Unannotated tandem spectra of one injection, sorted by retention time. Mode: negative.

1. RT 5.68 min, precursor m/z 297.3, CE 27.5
+++ (> 25 %) at m/z 279.4 / 297.2.
++ (5–25 %) at m/z 171.2 / 183.0 / 265.3 / 280.4.
+ (≤ 5 %) at m/z 172.0.

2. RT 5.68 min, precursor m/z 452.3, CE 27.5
+++ (> 25 %) at m/z 255.2.
++ (5–25 %) at m/z 256.3.

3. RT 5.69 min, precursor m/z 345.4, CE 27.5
+++ (> 25 %) at m/z 313.3.
++ (5–25 %) at m/z 314.3.

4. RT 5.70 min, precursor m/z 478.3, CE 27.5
+++ (> 25 %) at m/z 281.2.

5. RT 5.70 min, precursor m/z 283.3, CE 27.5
+++ (> 25 %) at m/z 174.1 / 199.1 / 265.2 / 266.2 / 283.3.
++ (5–25 %) at m/z 82.8 / 109.1 / 135.0 / 145.9 / 155.1 / 158.9 / 162.9 / 169.0 / 179.2 / 185.0 / 187.1 / 189.1 / 200.2 / 214.1 / 239.2 / 253.2 / 255.3 / 263.3 / 264.5.
+ (≤ 5 %) at m/z 197.0 / 205.1 / 226.1.

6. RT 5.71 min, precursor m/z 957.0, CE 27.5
+++ (> 25 %) at m/z 478.4.
++ (5–25 %) at m/z 281.2.

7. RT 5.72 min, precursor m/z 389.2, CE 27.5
+++ (> 25 %) at m/z 297.2 / 315.2.

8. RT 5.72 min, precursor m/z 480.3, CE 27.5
+++ (> 25 %) at m/z 281.3 / 282.2.
++ (5–25 %) at m/z 283.2.

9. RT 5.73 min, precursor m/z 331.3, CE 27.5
+++ (> 25 %) at m/z 313.3.
++ (5–25 %) at m/z 314.3.
+ (≤ 5 %) at m/z 331.3.

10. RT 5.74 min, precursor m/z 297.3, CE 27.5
+++ (> 25 %) at m/z 279.3 / 297.5.
++ (5–25 %) at m/z 183.3 / 197.2 / 200.0 / 202.0 / 213.2 / 223.1 / 227.9 / 253.4 / 280.1 / 281.1 / 282.1 / 294.4.

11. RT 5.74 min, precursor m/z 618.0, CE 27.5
+++ (> 25 %) at m/z 457.3 / 541.7 / 542.5 / 599.8 / 600.6.
++ (5–25 %) at m/z 280.3 / 337.4 / 349.8 / 352.2 / 364.5 / 406.9 / 408.5 / 470.4 / 483.3 / 516.5 / 529.3 / 540.6 / 543.6 / 546.4 / 555.4 / 556.3 / 572.9 / 584.7 / 585.5 / 586.8 / 588.7 / 598.9 / 601.7.

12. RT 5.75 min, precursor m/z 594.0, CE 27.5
+++ (> 25 %) at m/z 433.3.
++ (5–25 %) at m/z 281.4 / 311.4 / 327.2 / 329.2 / 461.4 / 493.5 / 499.1 / 500.3 / 519.4 / 522.8 / 532.0 / 537.6 / 565.3 / 567.4 / 575.1 / 576.0.
+ (≤ 5 %) at m/z 293.3 / 504.4 / 548.7 / 549.5.

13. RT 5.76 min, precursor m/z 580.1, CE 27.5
+++ (> 25 %) at m/z 433.3.
++ (5–25 %) at m/z 459.2 / 518.3.

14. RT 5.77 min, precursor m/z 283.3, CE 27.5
+++ (> 25 %) at m/z 174.1 / 199.1 / 265.1.
++ (5–25 %) at m/z 83.0 / 109.0 / 135.0 / 146.1 / 155.0 / 159.0 / 161.1 / 163.2 / 173.1 / 185.1 / 187.1 / 189.2 / 263.2 / 266.2.
+ (≤ 5 %) at m/z 137.1 / 175.0 / 200.2 / 255.2.

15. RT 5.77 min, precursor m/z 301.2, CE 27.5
+++ (> 25 %) at m/z 257.1.
++ (5–25 %) at m/z 203.1.

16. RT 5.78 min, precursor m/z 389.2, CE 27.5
+++ (> 25 %) at m/z 297.2 / 315.3.

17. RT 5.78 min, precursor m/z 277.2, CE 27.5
+++ (> 25 %) at m/z 233.2.
++ (5–25 %) at m/z 259.2.
+ (≤ 5 %) at m/z 257.3.

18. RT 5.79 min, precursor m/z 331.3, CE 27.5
+++ (> 25 %) at m/z 313.2.
++ (5–25 %) at m/z 314.3.
+ (≤ 5 %) at m/z 331.2.

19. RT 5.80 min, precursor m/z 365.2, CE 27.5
+++ (> 25 %) at m/z 273.2 / 291.2.

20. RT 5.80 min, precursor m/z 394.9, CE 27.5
+++ (> 25 %) at m/z 277.2 / 338.1 / 351.3 / 366.2 / 377.3.
++ (5–25 %) at m/z 205.2 / 253.1 / 259.3 / 281.1 / 298.0 / 303.2 / 309.0 / 331.3 / 335.3 / 338.9 / 340.2 / 350.2 / 352.2 / 355.3 / 362.2 / 363.2 / 365.3 / 372.4 / 376.4 / 380.3 / 390.8 / 395.3.
+ (≤ 5 %) at m/z 381.2.

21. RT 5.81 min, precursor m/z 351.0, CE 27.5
+++ (> 25 %) at m/z 233.2 / 277.1.
++ (5–25 %) at m/z 259.2 / 335.2 / 336.2.

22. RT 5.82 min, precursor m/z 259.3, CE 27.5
+++ (> 25 %) at m/z 82.9 / 97.0 / 109.0 / 159.0 / 203.1 / 231.1 / 239.1 / 241.2.
++ (5–25 %) at m/z 80.9 / 94.9 / 123.0 / 145.9 / 149.0 / 160.0 / 163.1 / 173.0 / 174.1 / 175.1 / 232.2 / 240.2 / 255.3 / 257.4.
+ (≤ 5 %) at m/z 164.2 / 217.2 / 242.2 / 259.1.

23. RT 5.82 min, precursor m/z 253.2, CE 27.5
+++ (> 25 %) at m/z 235.1 / 253.2.
++ (5–25 %) at m/z 236.2.
+ (≤ 5 %) at m/z 191.1 / 197.2 / 208.0 / 209.1.

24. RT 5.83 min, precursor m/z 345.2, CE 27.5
+++ (> 25 %) at m/z 313.3.
++ (5–25 %) at m/z 314.3 / 331.3.

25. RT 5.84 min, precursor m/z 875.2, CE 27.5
+++ (> 25 %) at m/z 741.7 / 742.7.
++ (5–25 %) at m/z 743.6.

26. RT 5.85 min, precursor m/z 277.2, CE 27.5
+++ (> 25 %) at m/z 233.2 / 259.2.
++ (5–25 %) at m/z 260.1.

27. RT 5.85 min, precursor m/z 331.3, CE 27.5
+++ (> 25 %) at m/z 313.3.
++ (5–25 %) at m/z 314.2.

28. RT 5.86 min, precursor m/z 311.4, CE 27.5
+++ (> 25 %) at m/z 293.4 / 311.4.
++ (5–25 %) at m/z 183.1 / 184.1 / 292.2 / 294.4.
+ (≤ 5 %) at m/z 247.2 / 308.2.

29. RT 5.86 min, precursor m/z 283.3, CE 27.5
+++ (> 25 %) at m/z 265.3 / 283.3.
++ (5–25 %) at m/z 174.0 / 183.1 / 187.2 / 199.1 / 227.2 / 242.9 / 263.0 / 264.4 / 266.3 / 281.4.
+ (≤ 5 %) at m/z 83.2 / 134.9 / 159.1 / 173.2 / 197.0 / 239.2 / 240.0 / 255.1.

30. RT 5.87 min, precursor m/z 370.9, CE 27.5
+++ (> 25 %) at m/z 253.2 / 313.2 / 352.4 / 353.3 / 355.3.
++ (5–25 %) at m/z 222.5 / 227.1 / 228.1 / 281.1 / 283.3 / 287.2 / 296.3 / 299.2 / 309.3 / 311.7 / 312.6 / 323.1 / 326.2 / 327.0 / 331.0 / 336.2 / 339.4 / 343.4 / 351.3 / 354.2 / 368.9.
+ (≤ 5 %) at m/z 254.1 / 325.3.

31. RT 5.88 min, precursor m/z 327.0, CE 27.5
+++ (> 25 %) at m/z 309.2.
++ (5–25 %) at m/z 183.0 / 184.0 / 283.3.
+ (≤ 5 %) at m/z 310.2.

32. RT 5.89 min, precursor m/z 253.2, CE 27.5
+++ (> 25 %) at m/z 253.1.
++ (5–25 %) at m/z 235.1.
+ (≤ 5 %) at m/z 83.0 / 217.0 / 236.2.

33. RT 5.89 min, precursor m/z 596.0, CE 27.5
+++ (> 25 %) at m/z 435.2 / 463.3 / 505.4 / 506.4.
++ (5–25 %) at m/z 279.3 / 461.2 / 464.3 / 465.3 / 552.6 / 566.2 / 568.7 / 577.4 / 578.5.
+ (≤ 5 %) at m/z 415.2 / 564.3 / 565.1 / 576.2 / 579.4.

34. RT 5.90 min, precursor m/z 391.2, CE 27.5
+++ (> 25 %) at m/z 299.2 / 317.2.

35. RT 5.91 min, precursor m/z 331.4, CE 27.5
+++ (> 25 %) at m/z 313.3.
++ (5–25 %) at m/z 314.3.

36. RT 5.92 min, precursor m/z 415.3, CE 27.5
+++ (> 25 %) at m/z 323.2 / 341.2.
++ (5–25 %) at m/z 297.3.

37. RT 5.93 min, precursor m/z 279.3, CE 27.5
+++ (> 25 %) at m/z 261.1.
++ (5–25 %) at m/z 262.2.
+ (≤ 5 %) at m/z 259.3.

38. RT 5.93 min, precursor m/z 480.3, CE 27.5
+++ (> 25 %) at m/z 409.3 / 424.3.
++ (5–25 %) at m/z 408.5 / 423.5.
+ (≤ 5 %) at m/z 437.3.

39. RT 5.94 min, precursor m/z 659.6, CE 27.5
+++ (> 25 %) at m/z 364.8 / 365.5 / 378.3 / 379.4 / 404.5 / 598.4 / 616.5 / 627.5 / 628.7 / 630.6 / 641.6.
++ (5–25 %) at m/z 237.3 / 263.3 / 277.2 / 281.2 / 311.2 / 361.3 / 366.3 / 390.5 / 406.4 / 420.5 / 599.5 / 612.6 / 617.7 / 631.3 / 632.8 / 642.6.
+ (≤ 5 %) at m/z 381.5.

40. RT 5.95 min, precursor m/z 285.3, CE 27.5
+++ (> 25 %) at m/z 174.0 / 267.1.
++ (5–25 %) at m/z 123.0 / 159.1 / 161.0 / 175.1 / 189.2 / 201.2 / 265.2 / 268.2.
+ (≤ 5 %) at m/z 83.0 / 109.1.

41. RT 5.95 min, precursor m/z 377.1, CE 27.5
+++ (> 25 %) at m/z 259.2 / 285.2 / 303.1.

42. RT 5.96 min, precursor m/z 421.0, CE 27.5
+++ (> 25 %) at m/z 329.2 / 403.2.
++ (5–25 %) at m/z 285.2 / 303.0 / 313.4 / 347.3 / 348.8 / 362.6 / 363.5 / 364.7 / 378.4 / 388.4 / 389.3 / 392.2 / 402.3 / 404.4.
+ (≤ 5 %) at m/z 257.0 / 287.4 / 405.4.

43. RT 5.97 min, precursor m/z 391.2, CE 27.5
+++ (> 25 %) at m/z 299.2 / 317.2.

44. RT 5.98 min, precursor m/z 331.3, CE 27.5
+++ (> 25 %) at m/z 313.4.
++ (5–25 %) at m/z 314.4.

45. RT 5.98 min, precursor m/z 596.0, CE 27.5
+++ (> 25 %) at m/z 463.3 / 505.3 / 506.4 / 567.4.
++ (5–25 %) at m/z 223.2 / 415.3 / 435.2 / 464.3 / 495.3 / 539.0 / 539.7 / 565.7 / 566.6 / 568.3 / 577.0 / 577.7 / 578.9 / 580.4.
+ (≤ 5 %) at m/z 279.4 / 564.6.

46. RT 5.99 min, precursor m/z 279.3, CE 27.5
+++ (> 25 %) at m/z 261.1.
++ (5–25 %) at m/z 262.2.
+ (≤ 5 %) at m/z 259.3.

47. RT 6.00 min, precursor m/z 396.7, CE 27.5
+++ (> 25 %) at m/z 279.3 / 335.5 / 351.2 / 353.3 / 365.4 / 366.3 / 367.3 / 368.5 / 369.4 / 377.4 / 378.3 / 379.3.
++ (5–25 %) at m/z 168.6 / 193.2 / 227.3 / 267.3 / 271.2 / 287.0 / 289.3 / 311.1 / 327.3 / 336.3 / 338.6 / 339.3 / 340.3 / 341.4 / 352.3 / 364.3.

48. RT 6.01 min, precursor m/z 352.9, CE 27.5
+++ (> 25 %) at m/z 336.3 / 337.3 / 347.2.
++ (5–25 %) at m/z 110.8 / 198.5 / 222.8 / 243.1 / 251.1 / 253.2 / 265.4 / 279.2 / 287.3 / 295.0 / 298.4 / 309.3 / 310.3 / 321.2 / 324.4 / 325.2 / 335.4 / 338.3.
+ (≤ 5 %) at m/z 261.2.

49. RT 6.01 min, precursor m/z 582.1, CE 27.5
+++ (> 25 %) at m/z 435.3.
+ (≤ 5 %) at m/z 461.2.

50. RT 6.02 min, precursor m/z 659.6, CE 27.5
+++ (> 25 %) at m/z 365.3 / 378.4 / 379.5 / 404.4 / 627.6 / 628.6 / 630.7 / 641.6.
++ (5–25 %) at m/z 263.3 / 279.3 / 281.1 / 311.3 / 347.2 / 361.4 / 366.3 / 390.6 / 392.5 / 406.5 / 420.6 / 598.5 / 599.5 / 612.8 / 616.5 / 642.6.

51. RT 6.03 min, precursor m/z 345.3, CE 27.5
+++ (> 25 %) at m/z 313.3.
++ (5–25 %) at m/z 314.3.

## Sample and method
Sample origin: Rattus norvegicus
MS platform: Thermo Q Exactive Orbitrap
Method: negative mode, reversed phase C18-PFP
Material: brain tissue
Sample: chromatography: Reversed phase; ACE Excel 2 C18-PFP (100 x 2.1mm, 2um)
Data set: Cocaine administration and withdrawal
